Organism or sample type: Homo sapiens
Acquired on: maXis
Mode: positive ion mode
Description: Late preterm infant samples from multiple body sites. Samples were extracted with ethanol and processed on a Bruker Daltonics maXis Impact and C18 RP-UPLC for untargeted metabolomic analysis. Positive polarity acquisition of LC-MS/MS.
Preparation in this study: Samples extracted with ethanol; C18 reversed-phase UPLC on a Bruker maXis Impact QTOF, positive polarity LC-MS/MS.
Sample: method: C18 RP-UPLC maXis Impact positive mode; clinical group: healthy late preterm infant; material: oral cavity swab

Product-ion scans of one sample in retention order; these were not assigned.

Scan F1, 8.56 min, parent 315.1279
mass  relative abundance
105.036  408
149.062  999
150.066  111

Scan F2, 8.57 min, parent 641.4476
mass  relative abundance
117.091  26
133.088  19
169.029  11
175.138  14
233.177  15
297.278  12
325.206  152
326.205  41
331.218  13
337.110  107
338.113  16
389.260  18
447.295  11
505.354  13
638.432  12
639.398  15
639.463  21
641.450  999

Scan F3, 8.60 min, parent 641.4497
mass  relative abundance
109.103  8
117.092  20
157.108  8
175.135  12
186.126  8
233.175  8
297.284  8
325.205  99
326.207  16
337.110  74
338.116  24
389.262  19
505.345  12
563.385  16
622.446  8
638.434  14
639.456  11
641.448  999

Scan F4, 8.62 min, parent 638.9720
mass  relative abundance
117.094  149
157.108  110
175.137  219
186.126  81
233.182  142
313.208  88
325.205  999
326.209  231
337.113  622
338.114  101
389.260  163
447.300  200
505.341  109
563.379  92
635.437  103
637.351  91
637.410  353
637.451  178

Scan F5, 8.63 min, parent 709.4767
mass  relative abundance
279.067  67
323.090  77
337.109  118
357.270  69
365.143  910
366.145  226
367.120  37
401.295  125
402.297  41
445.324  61
706.511  39
707.419  48
707.517  69
709.479  999

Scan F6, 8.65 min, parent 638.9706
mass  relative abundance
115.079  95
117.093  186
133.089  108
233.179  161
325.204  999
326.208  101
331.217  118
337.111  611
338.115  110
389.262  249
447.304  127
448.303  132
505.342  167
563.385  126
621.422  126
635.435  162
636.441  114
637.401  380

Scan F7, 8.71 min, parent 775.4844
mass  relative abundance
275.090  11
337.107  17
772.520  14
773.544  25
775.487  999

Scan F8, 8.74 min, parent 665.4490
mass  relative abundance
117.094  81
136.064  93
279.063  88
295.231  71
313.239  64
325.205  152
337.112  99
338.118  53
357.271  199
365.140  112
401.299  51
437.237  60
438.239  39
662.507  66
663.480  153
663.905  54
665.450  999

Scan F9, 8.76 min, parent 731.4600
mass  relative abundance
177.117  19
184.076  70
337.115  25
421.236  21
728.476  31
729.448  21
729.514  32
731.459  999

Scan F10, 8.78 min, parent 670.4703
mass  relative abundance
117.092  38
157.108  10
175.140  11
233.179  19
313.201  21
325.200  29
331.212  11
365.143  19
389.261  14
447.306  20
667.451  38
667.521  60
668.479  10
668.527  27
670.469  999

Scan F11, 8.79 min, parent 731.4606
mass  relative abundance
89.060  25
133.088  23
184.076  152
187.045  26
337.110  79
728.455  44
729.423  26
729.480  66
729.524  65
731.458  999

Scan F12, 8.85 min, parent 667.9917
mass  relative abundance
115.077  113
117.094  336
157.107  145
157.123  155
175.135  176
233.180  137
313.203  120
313.240  133
331.216  156
337.111  128
357.271  172
389.255  252
447.296  229
505.342  163
563.387  171
621.430  116
665.449  999
666.449  349

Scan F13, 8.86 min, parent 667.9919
mass  relative abundance
115.076  120
117.093  295
157.105  120
175.135  186
233.176  107
313.200  124
313.240  101
325.205  189
337.109  194
357.265  200
365.139  284
389.254  241
447.300  165
505.337  171
563.390  188
621.435  183
665.446  999
666.451  332

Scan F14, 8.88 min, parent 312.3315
mass  relative abundance
88.078  150
105.035  222
149.062  608
150.065  43
310.316  34
312.331  999

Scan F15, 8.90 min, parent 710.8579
mass  relative abundance
108.089  85
117.091  84
175.133  50
233.175  51
279.066  60
323.091  73
337.109  195
357.261  86
358.272  41
365.142  999
366.144  352
367.145  48
401.293  67
505.346  62
621.424  42
707.500  120
708.509  73

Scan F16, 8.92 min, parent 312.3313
mass  relative abundance
88.077  97
105.036  420
149.062  999
150.066  64
312.332  730

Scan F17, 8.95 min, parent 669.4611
mass  relative abundance
97.066  56
115.076  51
197.009  58
325.203  105
337.108  49
365.141  86
366.136  36
445.277  35
666.402  45
666.448  126
666.758  72
667.093  65
667.448  92
667.522  66
669.463  999

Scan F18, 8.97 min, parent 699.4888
mass  relative abundance
117.095  43
175.136  42
184.076  558
233.180  25
389.260  32
447.305  29
699.490  999

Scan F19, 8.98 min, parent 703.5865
mass  relative abundance
184.076  999
185.078  50
365.140  200
699.990  414
700.491  237
700.994  96
701.494  54

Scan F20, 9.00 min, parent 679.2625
mass  relative abundance
337.110  437
338.112  97
365.142  999
366.144  217

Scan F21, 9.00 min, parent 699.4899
mass  relative abundance
99.083  16
117.093  46
157.106  20
175.136  21
184.075  195
186.126  11
233.177  23
331.212  13
389.256  26
390.263  10
429.286  11
447.300  22
505.336  23
563.388  22
621.428  15
679.487  13
697.479  10
699.489  999

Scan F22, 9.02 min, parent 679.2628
mass  relative abundance
337.109  492
338.113  133
365.142  999
366.144  210

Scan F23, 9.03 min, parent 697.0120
mass  relative abundance
99.083  265
117.093  999
157.107  432
157.126  318
175.135  866
186.129  309
233.178  450
313.202  375
331.216  275
337.111  229
389.254  819
447.296  611
505.347  739
506.348  319
563.390  628
621.425  401
679.479  401
693.465  203

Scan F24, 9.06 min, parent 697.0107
mass  relative abundance
99.082  258
115.076  568
117.092  993
157.106  396
175.135  999
186.124  292
233.179  346
255.160  258
313.199  402
331.218  375
337.106  468
389.257  589
447.299  807
505.345  913
563.384  509
621.426  502
679.481  330
693.458  299

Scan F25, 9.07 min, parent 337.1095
mass  relative abundance
298.313  164
299.318  21
335.189  69
337.110  999

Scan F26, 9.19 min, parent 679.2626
mass  relative abundance
337.109  523
338.113  112
365.141  999
366.145  241

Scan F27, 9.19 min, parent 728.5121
mass  relative abundance
117.093  36
175.135  34
186.125  18
337.108  17
389.255  21
447.300  27
505.340  33
563.387  22
621.427  28
679.465  24
724.979  21
725.510  258
725.846  304
725.981  24
726.179  243
726.510  105
726.844  65
728.510  999

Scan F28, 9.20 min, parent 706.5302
mass  relative abundance
87.046  142
99.082  86
108.088  254
115.077  142
117.092  371
137.110  90
157.124  169
166.129  57
175.136  228
184.075  999
185.078  85
233.176  81
337.110  67
365.141  931
366.144  224
702.963  74
703.468  69

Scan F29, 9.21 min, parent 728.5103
mass  relative abundance
117.093  34
175.135  20
186.127  27
233.177  22
313.202  16
337.110  18
389.256  37
447.302  34
505.337  30
563.388  31
621.430  26
679.467  21
725.509  200
725.845  239
726.178  157
726.512  72
726.850  34
728.510  999

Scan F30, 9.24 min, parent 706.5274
mass  relative abundance
87.046  211
99.081  163
101.098  73
108.087  259
115.078  112
117.092  533
137.107  123
157.125  175
159.137  51
166.131  77
175.135  348
184.075  999
233.178  104
333.043  60
337.108  101
365.142  781
366.145  214
367.274  66
